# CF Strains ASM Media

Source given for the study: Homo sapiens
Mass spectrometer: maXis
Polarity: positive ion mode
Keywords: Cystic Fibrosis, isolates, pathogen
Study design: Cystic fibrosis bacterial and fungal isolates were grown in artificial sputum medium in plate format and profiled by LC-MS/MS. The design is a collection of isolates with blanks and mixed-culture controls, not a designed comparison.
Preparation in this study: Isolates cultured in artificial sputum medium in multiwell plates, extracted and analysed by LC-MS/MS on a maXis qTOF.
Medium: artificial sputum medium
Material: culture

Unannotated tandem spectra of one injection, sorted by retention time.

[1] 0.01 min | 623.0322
190.004:8.4
252.927:7.2
269.940:10.6
289.944:8.5
290.927:7.7
292.923:8.9
306.938:7.3
351.961:13.0
354.935:9.3
373.966:11.4
393.968:34.7
411.984:10.4
413.975:7.7
415.978:16.8
455.989:21.0
475.997:29.6
477.991:26.5
494.010:9.5
540.006:68.0
541.009:25.8
558.020:24.7
623.032:100.0

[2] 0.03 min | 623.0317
168.005:8.2
245.939:6.4
247.931:7.0
267.942:7.8
287.948:6.4
290.930:7.0
291.943:6.4
331.956:6.7
333.949:7.3
352.943:10.6
353.958:6.9
393.971:16.5
413.975:14.7
414.970:6.6
415.973:19.5
455.986:14.8
476.000:10.3
477.989:31.0
540.005:64.0
541.007:8.1
558.017:24.9
623.032:100.0

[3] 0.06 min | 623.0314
168.003:8.9
269.941:12.9
289.947:11.0
329.962:10.2
331.956:12.0
333.945:11.5
352.948:13.4
353.960:8.9
391.976:12.3
393.969:21.7
411.983:10.1
413.973:10.4
415.978:28.2
416.957:13.4
455.991:11.7
475.993:18.5
477.989:30.7
478.981:8.1
540.004:85.4
541.010:12.3
558.020:17.8
623.030:100.0

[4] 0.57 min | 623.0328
125.993:15.3
208.970:11.1
245.929:11.1
246.979:11.2
287.945:13.3
289.944:12.2
292.988:13.7
331.951:30.2
393.972:18.2
394.972:13.3
395.966:18.1
413.981:25.4
415.972:18.5
416.961:12.1
455.991:17.0
475.995:29.9
477.989:57.9
540.006:100.0
540.967:11.5
541.008:15.3
558.015:39.6
623.034:91.8

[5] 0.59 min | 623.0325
125.993:11.1
206.049:8.8
269.936:8.1
289.945:11.7
291.946:10.1
309.954:9.3
331.955:16.7
351.964:8.6
393.967:42.8
395.969:8.9
413.978:30.3
415.978:16.9
416.975:10.3
433.985:8.6
455.989:11.5
475.999:20.5
476.980:8.0
477.992:25.7
540.005:94.5
541.013:15.4
558.020:31.7
623.032:100.0

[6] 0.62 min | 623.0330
103.990:12.4
125.996:11.4
206.971:9.8
269.941:10.5
287.949:11.6
289.943:11.1
309.950:18.3
351.963:14.4
353.958:9.6
373.965:15.2
391.973:9.6
393.975:25.2
395.976:11.6
413.977:13.1
415.971:10.0
455.989:29.5
475.998:14.0
477.987:40.3
540.010:85.6
541.022:11.2
558.014:34.9
623.030:100.0

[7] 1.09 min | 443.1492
101.906:10.9
129.064:10.7
131.000:13.0
139.002:13.0
143.086:10.7
143.114:11.3
162.072:11.1
167.111:11.5
171.071:14.8
172.068:11.8
181.019:13.6
197.131:12.0
201.134:15.1
210.118:12.6
225.157:12.6
233.070:100.0
234.071:15.3
244.133:15.1
253.999:13.0
255.163:11.3
260.121:12.2
332.148:14.2

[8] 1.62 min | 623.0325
245.946:8.4
290.928:11.7
309.955:11.3
331.955:13.0
351.965:17.1
353.959:17.8
393.969:37.4
413.978:16.1
415.976:8.4
416.956:13.7
425.285:8.4
455.988:10.0
475.999:9.6
477.991:52.6
478.989:14.0
515.936:8.5
540.007:69.0
541.005:10.7
558.020:37.1
558.094:11.4
559.021:17.6
623.033:100.0

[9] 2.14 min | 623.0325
182.960:9.1
245.940:12.1
329.960:9.2
331.956:15.1
351.960:12.7
353.961:8.5
373.964:8.4
393.976:19.6
395.966:9.2
411.989:10.1
413.976:11.9
415.971:12.6
455.985:16.3
475.997:34.8
477.992:46.8
478.990:17.6
540.010:100.0
541.014:11.7
558.023:35.8
559.026:13.3
602.020:9.5
623.034:65.9

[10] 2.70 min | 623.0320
171.077:9.3
210.118:10.0
231.117:9.6
268.980:9.3
286.141:16.4
289.943:12.1
311.942:15.7
331.958:20.7
413.986:12.5
415.982:10.9
455.990:12.4
457.983:11.6
475.996:37.9
477.991:41.5
478.986:14.4
540.006:68.3
540.058:14.0
541.010:20.3
558.023:31.2
559.023:16.9
602.025:9.3
623.031:100.0

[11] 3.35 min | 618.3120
102.057:28.9
136.079:62.3
199.110:52.7
199.154:26.4
202.088:24.9
227.103:48.7
245.114:37.0
249.159:34.8
291.941:30.0
293.094:26.4
373.967:31.1
415.974:27.5
433.051:27.1
457.979:33.0
475.998:30.8
477.992:83.9
494.014:25.3
505.210:26.7
540.006:100.0
545.272:26.4
558.007:54.2
558.036:31.5

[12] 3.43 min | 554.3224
116.072:22.4
183.150:25.9
199.108:25.6
201.128:13.9
211.144:32.2
212.106:67.7
212.146:15.3
213.165:15.1
227.103:100.0
229.156:79.2
230.161:26.3
264.151:14.6
308.163:16.3
325.185:19.0
326.173:39.8
340.191:27.5
371.062:15.3
371.193:13.7
411.262:15.6
423.231:15.8
439.265:24.3
440.258:15.5

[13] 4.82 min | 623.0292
115.060:17.6
229.981:18.5
232.991:17.0
265.946:17.9
287.948:17.3
338.971:18.2
349.960:19.9
351.257:17.3
351.995:22.6
359.135:17.6
398.953:18.2
415.976:19.7
455.994:18.8
473.933:17.0
475.986:34.6
477.988:66.0
499.001:17.0
523.900:19.4
540.009:91.8
558.012:22.6
595.724:17.0
623.028:100.0

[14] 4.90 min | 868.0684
233.073:12.9
245.128:10.0
247.051:100.0
248.053:15.2
249.069:9.6
250.117:9.2
269.058:9.8
282.055:10.4
363.239:15.0
383.036:12.5
411.922:11.1
425.204:13.5
510.255:9.4
575.135:9.2
586.013:9.8
638.106:9.6
644.016:24.6
663.660:12.1
712.256:9.4
725.410:11.3
741.111:10.4
793.995:10.0

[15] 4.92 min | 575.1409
147.111:14.9
167.044:13.6
197.072:12.7
210.949:14.2
211.089:100.0
212.092:18.6
229.057:13.1
238.126:13.8
248.018:14.4
250.957:13.8
269.009:13.6
352.869:14.4
353.248:14.9
354.959:14.7
365.059:64.6
399.058:13.6
414.093:59.3
415.094:42.2
433.007:13.1
452.988:16.2
485.971:13.3
542.277:12.7

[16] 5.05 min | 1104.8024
136.069:7.9
367.208:8.6
376.945:10.5
458.100:7.9
482.953:8.8
486.167:7.3
540.914:11.8
541.914:7.3
542.912:29.1
543.915:12.8
554.837:6.9
560.901:32.6
562.894:100.0
563.023:7.7
563.899:28.1
564.896:96.2
565.366:7.5
565.897:14.0
566.993:7.5
570.439:7.7
580.902:8.7
603.912:10.9

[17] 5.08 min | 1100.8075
154.082:12.8
237.139:17.6
265.052:11.3
266.154:13.4
323.217:12.1
394.965:12.1
458.802:11.3
484.950:11.1
498.935:11.3
525.056:11.3
538.921:36.0
540.914:37.6
541.918:23.4
542.919:34.3
544.909:10.9
560.899:46.9
562.898:100.0
562.996:11.1
563.904:23.6
564.888:11.3
580.506:15.9
882.784:11.7

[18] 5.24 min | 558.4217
117.105:15.6
151.013:11.2
162.077:9.6
195.043:12.0
211.088:100.0
212.091:21.7
225.987:9.9
243.142:11.0
303.167:11.8
321.211:12.3
345.155:12.1
349.064:39.7
356.214:10.1
368.101:11.8
376.210:12.9
393.110:11.6
398.097:79.2
399.099:24.5
404.125:9.7
413.092:10.3
516.130:12.0
541.133:13.8

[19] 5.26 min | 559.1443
133.087:7.1
161.101:3.7
183.819:3.9
211.088:100.0
212.092:14.9
262.102:5.6
337.034:4.4
349.065:55.6
349.140:4.0
350.067:6.8
351.076:5.3
352.070:6.0
398.098:73.4
398.169:4.9
399.103:26.8
400.106:4.7
402.251:4.3
404.135:4.7
475.297:4.2
540.865:4.2
541.133:17.7
542.131:6.9

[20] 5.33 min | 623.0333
151.011:11.2
191.960:9.5
247.930:10.8
289.943:14.4
374.947:11.4
393.979:17.1
395.890:10.9
395.972:14.5
399.208:11.7
409.906:10.3
411.989:13.0
413.977:33.3
416.959:14.2
436.995:10.0
444.138:10.0
451.994:10.2
457.002:14.1
475.992:18.8
477.990:24.5
540.006:83.5
558.017:19.5
623.028:100.0

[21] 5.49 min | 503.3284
57.947:3.5
82.896:3.9
89.038:4.5
125.095:3.2
201.027:3.1
241.870:3.6
242.152:3.5
243.158:3.3
244.172:100.0
245.174:38.3
246.177:3.5
259.064:4.7
260.167:84.7
261.167:14.8
266.013:3.7
291.127:3.3
299.960:3.6
335.300:4.2
339.253:4.0
344.111:3.1
368.940:3.4
376.936:3.1

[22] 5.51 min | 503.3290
109.945:4.2
123.078:5.1
137.056:4.0
159.068:7.8
162.060:5.7
179.114:4.4
186.100:4.1
188.153:4.0
236.096:4.4
244.171:100.0
245.171:17.2
248.230:4.2
260.165:73.2
261.169:26.0
262.170:6.8
271.070:4.1
288.008:4.3
329.115:4.0
364.027:4.0
369.165:4.2
372.100:5.2
442.221:6.1

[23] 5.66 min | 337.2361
45.960:3.3
81.071:4.1
116.047:6.2
120.044:5.7
128.049:3.2
136.071:3.2
144.047:5.9
146.064:3.9
158.048:3.2
159.069:3.5
162.056:100.0
163.061:14.2
166.143:3.6
173.016:4.4
174.057:15.0
179.111:3.6
180.030:4.1
202.116:5.4
205.091:3.6
227.100:3.8
258.175:4.4
276.295:3.3

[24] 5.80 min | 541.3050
101.059:9.0
101.077:8.3
145.069:10.4
149.027:8.6
176.990:9.2
197.042:7.6
197.084:7.6
197.187:7.1
212.094:7.1
260.169:7.1
261.171:9.1
266.001:9.4
266.952:8.3
280.171:8.0
282.148:100.0
283.149:20.8
284.167:13.5
307.189:7.6
338.196:8.4
339.078:7.9
350.144:10.8
464.195:7.4

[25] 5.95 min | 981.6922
277.159:15.6
282.158:12.3
352.402:15.4
353.205:15.0
359.219:26.9
371.225:12.9
387.221:14.6
481.250:11.7
516.194:11.9
616.593:12.9
631.428:100.0
632.430:31.9
632.517:11.9
633.428:11.7
649.438:50.3
650.439:23.0
651.430:11.5
652.334:14.1
664.128:13.7
667.443:32.9
668.449:25.5
671.363:12.1

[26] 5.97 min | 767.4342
146.035:5.0
198.020:5.3
218.073:5.0
259.067:5.0
337.235:14.6
338.332:5.8
340.247:5.0
342.314:6.0
353.198:5.0
359.229:4.9
361.888:4.9
433.185:7.1
443.301:5.0
451.180:7.9
452.074:4.9
453.190:100.0
453.282:5.9
454.197:23.8
454.830:5.1
455.199:5.9
456.198:9.6
459.164:5.0

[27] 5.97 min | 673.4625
109.101:15.6
117.056:15.6
117.090:16.4
254.100:13.3
289.000:14.0
307.015:15.6
317.207:38.5
320.997:16.0
323.314:14.0
324.308:18.4
333.982:26.0
335.224:14.2
337.236:24.7
338.241:14.9
341.207:34.7
342.213:25.3
357.206:27.3
359.220:100.0
363.212:15.3
385.124:13.8
506.687:16.9
547.776:14.2

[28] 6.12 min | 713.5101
282.280:20.5
283.284:4.3
297.291:3.5
299.307:100.0
300.310:18.8
301.312:2.1
437.191:4.1
438.201:2.2

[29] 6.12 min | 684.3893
91.058:4.0
102.057:3.5
115.039:3.3
200.103:3.5
267.833:3.3
268.171:21.6
268.226:4.0
269.171:8.4
270.141:3.5
270.187:100.0
271.132:4.7
271.188:28.4
272.164:3.6
274.182:8.8
306.997:3.5
310.101:3.3
319.237:4.3
369.081:3.5
417.166:3.7
437.197:21.0
438.203:19.4
490.230:3.3

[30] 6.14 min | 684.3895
128.029:9.2
190.953:8.7
218.032:9.7
246.109:8.3
268.171:12.6
269.170:10.6
270.186:100.0
270.225:14.9
271.192:34.3
272.170:8.4
274.141:13.6
274.179:14.3
287.185:8.9
303.126:10.0
318.243:7.8
359.200:8.6
420.046:8.4
430.907:9.0
437.193:52.4
439.195:13.4
453.190:8.1
613.937:8.6

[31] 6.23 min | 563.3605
142.953:8.0
145.100:7.6
211.099:7.0
211.217:9.1
270.190:7.2
272.206:9.0
274.204:6.6
282.115:8.9
283.024:6.6
284.197:8.3
290.205:6.8
291.193:28.1
291.911:6.8
292.168:56.8
294.183:100.0
295.185:7.5
297.199:8.3
312.237:8.9
331.185:7.5
333.194:7.5
355.090:7.9
455.916:6.8

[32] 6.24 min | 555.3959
72.020:4.5
149.024:5.2
231.037:4.3
252.208:4.4
270.188:34.5
270.230:4.6
271.190:16.0
272.202:63.4
273.204:11.4
275.160:4.7
284.068:4.5
284.200:100.0
285.034:4.5
285.206:27.9
286.179:11.4
286.977:4.4
288.197:35.6
291.195:6.2
311.103:4.3
421.098:12.4
438.342:4.5
496.226:4.3

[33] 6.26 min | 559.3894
138.129:2.5
156.856:2.4
162.868:2.5
181.833:2.6
244.165:2.5
270.188:35.9
271.189:18.8
272.023:3.0
272.203:100.0
273.206:16.8
284.204:5.2
285.206:2.7
286.206:3.2
288.198:73.0
289.200:13.7
290.200:7.8
291.198:4.3
292.165:6.1
294.150:2.7
294.184:7.5
338.317:2.7
480.269:2.8

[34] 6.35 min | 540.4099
115.079:9.5
129.102:9.5
131.006:9.3
157.117:9.9
164.090:8.5
177.056:9.1
205.895:9.5
223.041:8.8
241.135:10.4
270.185:98.9
270.233:8.7
270.811:10.1
271.189:18.0
271.215:11.8
272.164:13.9
272.202:100.0
273.209:20.2
279.094:12.6
280.125:9.8
405.347:14.0
492.217:8.8
501.379:9.8

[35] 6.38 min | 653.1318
128.052:7.3
129.102:11.2
186.104:7.5
242.152:7.4
260.166:22.9
262.248:7.9
288.195:13.8
308.306:10.3
310.940:7.1
325.321:16.6
326.328:14.8
333.305:7.2
337.106:100.0
337.235:7.9
338.107:15.5
338.235:7.5
474.129:9.9
552.085:23.9
553.095:14.7
554.087:14.3
651.427:7.2
653.123:11.7

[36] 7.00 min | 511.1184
120.041:5.0
137.126:5.3
162.054:9.3
178.872:5.2
203.022:4.5
211.122:5.6
216.061:4.6
267.157:14.1
273.195:4.4
279.148:5.1
282.272:4.3
305.258:4.7
308.061:4.2
316.247:4.2
321.287:4.5
322.307:6.4
327.254:4.4
349.065:100.0
350.069:25.3
351.064:8.2
380.112:5.4
415.263:4.3

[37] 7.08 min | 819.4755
86.097:3.1
133.969:3.4
153.981:2.7
184.076:30.1
219.084:3.0
221.057:4.3
285.249:2.7
301.163:2.9
321.148:10.0
321.178:3.6
331.257:3.1
367.155:2.7
378.195:2.7
384.180:3.4
400.265:2.9
401.264:3.6
421.234:100.0
422.237:20.0
423.245:3.6
448.289:2.7
456.187:3.1
478.345:2.8

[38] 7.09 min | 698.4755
98.104:8.4
133.101:8.4
138.059:10.3
279.214:8.3
298.215:32.4
300.234:100.0
300.281:13.2
301.236:24.5
302.246:12.6
322.153:10.1
337.327:8.3
349.040:8.3
353.231:9.1
353.350:12.6
365.135:9.1
367.254:12.5
401.256:11.6
402.742:8.8
407.724:8.3
421.232:26.6
422.234:31.5
525.223:10.1

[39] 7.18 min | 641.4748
100.087:17.4
199.072:17.1
200.081:18.3
242.281:32.2
252.105:17.7
260.060:16.2
267.190:18.6
300.164:16.5
324.233:16.8
325.197:17.4
338.321:16.2
341.214:28.4
343.223:100.0
344.222:19.7
350.089:15.6
350.242:22.6
353.359:21.2
365.193:16.8
395.262:21.7
403.050:17.1
471.968:18.8
483.272:16.5

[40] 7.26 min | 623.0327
107.088:14.9
125.990:19.4
207.991:14.7
244.163:14.5
245.934:15.4
321.243:20.3
322.244:23.6
325.166:16.7
326.253:22.3
327.243:14.7
331.950:20.0
393.971:18.7
396.951:14.0
475.988:20.5
477.986:56.3
494.005:19.6
500.296:14.0
508.227:15.1
540.010:53.7
558.027:35.8
621.346:14.7
623.033:100.0

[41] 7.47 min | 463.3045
105.038:9.1
112.027:9.1
144.067:8.0
166.062:10.7
175.059:10.0
189.090:8.0
198.109:10.4
199.094:8.3
220.180:7.0
221.042:10.1
230.091:7.6
236.084:7.3
260.913:7.7
270.151:7.3
272.161:8.3
274.185:7.1
276.130:8.3
377.194:9.7
378.192:7.4
380.297:10.4
431.114:9.5
463.305:100.0

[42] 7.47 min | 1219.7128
129.055:8.1
189.075:13.3
189.150:7.4
190.080:8.6
211.171:8.0
239.133:7.5
313.383:8.6
335.136:9.7
359.292:10.8
417.098:7.5
527.325:10.9
528.355:8.4
642.059:7.5
715.390:100.0
715.508:8.4
715.814:8.4
716.397:40.9
717.398:19.8
717.513:10.5
719.539:9.0
719.945:6.9
920.302:7.7

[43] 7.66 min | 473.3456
83.050:11.6
91.056:10.9
104.073:9.9
105.067:10.1
123.118:12.2
133.103:10.9
135.081:11.0
141.072:12.8
149.070:13.0
151.071:11.4
175.944:11.8
190.169:10.3
211.067:9.9
247.089:10.9
251.205:9.7
281.187:11.2
285.863:12.4
289.011:11.4
295.720:14.0
303.745:12.6
471.241:9.9
473.345:100.0

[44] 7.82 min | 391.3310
44.985:7.9
80.047:7.0
93.070:9.0
94.076:6.7
107.086:8.4
123.120:7.7
128.063:5.3
130.062:6.1
131.116:8.8
143.087:10.9
149.029:6.2
151.106:9.7
157.090:6.3
188.893:6.1
189.087:4.7
227.247:8.1
245.112:5.4
271.974:6.9
321.297:5.7
347.208:4.7
389.258:7.1
391.331:100.0

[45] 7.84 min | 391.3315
105.065:10.1
107.051:9.2
108.094:10.6
114.094:9.9
128.964:10.8
143.086:19.3
149.027:14.4
171.123:11.8
179.154:8.4
184.077:10.3
230.078:8.5
235.950:10.4
239.161:9.4
241.129:11.1
264.131:9.9
264.255:10.6
293.016:12.1
330.928:8.9
334.311:16.2
375.390:8.9
389.242:13.0
391.330:100.0

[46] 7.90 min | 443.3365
92.055:10.8
109.109:10.6
119.091:12.3
125.093:9.7
160.971:11.0
161.124:10.6
162.130:8.7
174.053:9.1
175.120:11.0
182.125:9.1
186.152:12.1
204.105:10.0
208.140:10.6
251.203:12.3
252.164:10.0
271.191:8.9
281.211:11.2
324.015:8.6
340.318:15.1
348.105:13.2
440.422:9.5
443.335:100.0

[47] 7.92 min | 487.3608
82.948:9.1
105.034:8.9
122.030:9.2
130.084:9.5
147.975:10.3
159.089:13.1
168.102:8.4
184.072:9.4
191.060:8.6
209.127:8.3
210.132:13.7
211.125:8.1
218.152:8.6
234.097:8.1
235.132:9.7
261.176:8.1
264.123:7.8
280.175:8.6
300.201:9.2
378.188:10.8
448.164:9.7
487.362:100.0

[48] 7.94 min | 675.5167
137.131:6.7
172.922:6.9
184.083:12.0
195.010:9.0
209.942:6.7
254.788:7.4
274.135:7.4
277.218:6.7
285.168:6.8
287.232:7.0
302.174:7.4
319.227:18.2
319.265:6.9
321.242:100.0
321.294:12.6
322.247:25.4
375.305:7.7
376.247:11.3
377.265:67.7
378.271:27.6
421.191:7.0
577.506:7.4

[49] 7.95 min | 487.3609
107.046:7.9
109.107:8.9
111.120:8.6
129.077:11.8
132.103:7.4
147.125:8.8
167.108:10.9
172.060:6.7
175.109:7.4
176.039:6.5
177.164:6.5
209.131:12.0
224.102:7.1
225.076:7.1
226.160:7.9
236.117:8.6
261.093:7.2
264.120:7.2
316.809:6.5
450.245:9.8
456.331:8.1
487.363:100.0

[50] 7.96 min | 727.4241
184.076:5.0
197.159:4.4
240.761:5.0
257.106:4.6
315.107:24.3
334.114:6.1
351.206:6.3
376.244:14.1
377.267:33.3
385.302:6.1
403.200:4.5
435.308:28.8
435.362:8.0
436.314:8.7
531.278:10.7
532.272:13.0
581.364:16.4
583.356:6.6
589.519:8.2
725.384:8.7
725.506:5.4
727.422:100.0

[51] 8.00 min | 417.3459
86.099:11.2
93.072:10.7
99.077:11.8
107.086:10.5
129.068:12.0
145.064:10.7
169.103:11.0
174.053:13.0
179.865:12.8
186.079:14.0
190.171:11.2
197.123:12.0
201.128:10.5
234.073:10.3
271.208:10.7
289.092:10.1
296.778:12.2
320.999:11.0
334.000:13.8
340.364:11.4
374.316:10.5
417.345:100.0

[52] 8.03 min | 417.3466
81.072:13.4
84.040:9.0
91.054:13.4
106.076:13.4
137.138:9.8
138.134:9.0
139.075:9.9
150.135:9.2
163.149:10.1
184.076:9.0
187.987:14.1
226.071:9.2
253.957:9.2
266.297:10.3
289.011:20.1
290.029:10.7
307.020:10.3
309.139:9.6
320.999:15.9
331.297:10.1
333.987:11.1
417.347:100.0

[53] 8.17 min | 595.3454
61.094:15.4
105.103:18.4
109.063:19.7
171.138:15.1
211.064:15.9
211.133:22.7
233.121:16.6
242.284:18.1
243.295:20.2
323.274:23.2
395.423:19.7
399.202:63.2
399.237:15.6
400.198:23.9
407.282:38.0
408.274:18.1
479.227:16.1
499.085:15.6
592.371:15.1
593.335:21.2
593.381:24.4
595.345:100.0

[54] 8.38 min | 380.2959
121.969:10.0
137.136:11.2
148.976:10.4
159.068:43.0
172.077:51.5
173.087:17.1
184.077:16.7
185.085:10.7
186.093:11.7
192.092:10.0
204.113:12.3
214.122:10.0
240.145:9.3
242.162:11.4
248.187:8.8
256.173:9.5
257.259:10.2
268.165:18.0
270.183:15.9
282.190:18.3
283.231:9.0
380.296:100.0

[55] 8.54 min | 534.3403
107.083:4.5
137.065:4.9
178.128:3.9
180.132:4.8
183.156:4.0
188.110:4.2
203.109:6.0
209.105:4.4
212.238:4.1
222.108:7.3
246.158:4.7
247.242:4.4
249.126:4.3
262.141:9.2
264.269:3.9
278.181:3.9
308.074:4.5
366.148:6.2
422.215:52.2
423.287:5.4
478.284:13.0
534.339:100.0

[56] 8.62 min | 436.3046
97.067:12.0
106.070:13.0
109.101:10.8
109.130:14.5
121.103:12.4
131.093:14.7
135.115:11.6
145.100:12.2
150.060:12.0
162.145:12.6
181.088:11.0
189.073:14.3
197.173:13.5
251.726:13.5
256.985:10.8
259.237:14.3
266.991:14.1
283.301:12.6
305.016:15.5
324.177:29.4
433.937:13.0
436.304:100.0

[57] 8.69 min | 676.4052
111.042:12.0
128.068:10.4
260.165:22.7
286.186:10.6
288.157:17.8
306.176:17.8
307.173:19.1
319.230:15.9
336.185:14.0
355.162:10.8
366.195:15.2
380.303:11.5
397.331:12.3
417.236:12.1
505.408:14.0
560.311:17.8
582.256:13.7
616.376:21.2
617.396:15.0
637.306:14.7
674.385:14.2
676.406:100.0

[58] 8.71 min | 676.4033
102.059:13.8
107.081:14.0
123.076:13.6
123.120:13.0
124.081:13.4
144.058:12.2
184.074:19.9
260.164:23.7
293.346:12.4
306.130:12.6
306.172:27.5
307.186:20.7
308.182:17.2
313.277:12.8
371.203:12.2
556.370:20.7
564.281:17.8
607.378:21.8
616.387:14.0
617.394:17.6
663.442:16.1
676.403:100.0

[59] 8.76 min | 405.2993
121.064:58.0
125.000:34.1
153.003:35.5
169.075:31.2
169.108:49.3
171.032:31.9
182.083:52.2
184.075:100.0
189.011:38.4
195.102:32.6
208.186:33.3
215.202:31.2
232.133:31.9
251.158:32.6
262.257:37.0
264.271:76.8
265.292:47.8
268.119:31.2
271.139:57.2
299.245:40.6
365.185:38.4
368.333:45.7

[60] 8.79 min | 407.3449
51.895:11.0
96.082:8.9
121.083:10.6
125.002:13.3
139.077:10.8
170.996:8.9
172.987:9.9
181.016:8.3
182.083:15.2
183.091:9.5
184.029:8.8
184.075:15.5
189.003:9.4
193.050:8.1
197.064:8.6
199.011:10.0
264.268:18.3
265.201:8.3
276.140:8.8
388.184:9.7
405.247:8.3
407.343:100.0

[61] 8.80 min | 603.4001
107.084:11.3
234.114:11.4
275.183:8.6
279.214:12.6
279.241:13.7
308.724:8.9
331.164:9.1
335.198:9.0
346.205:8.6
361.212:13.5
381.283:10.2
389.215:8.3
409.266:13.6
431.253:14.4
491.279:10.1
511.382:8.6
521.391:16.0
522.408:15.7
543.380:31.6
544.380:11.6
545.379:10.6
603.397:100.0

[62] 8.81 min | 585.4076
109.107:30.9
133.068:23.4
205.135:24.6
234.152:28.2
235.133:42.9
239.164:24.9
262.146:71.5
278.135:35.1
280.154:80.5
281.160:47.8
283.266:56.2
296.151:28.5
317.199:31.8
322.169:24.0
335.199:29.1
336.212:27.6
354.230:37.2
421.257:100.0
422.262:44.1
528.333:24.6
530.338:23.1
583.375:52.5

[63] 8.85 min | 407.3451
109.103:13.0
125.004:14.0
137.138:12.1
143.105:11.5
153.104:12.6
176.990:10.8
181.142:12.6
184.077:39.1
206.158:10.3
209.140:10.1
250.178:16.3
264.273:32.3
264.327:10.7
265.273:17.6
266.173:18.8
293.151:12.3
315.191:11.7
368.272:13.1
403.824:10.8
405.263:19.0
405.334:15.3
407.344:100.0
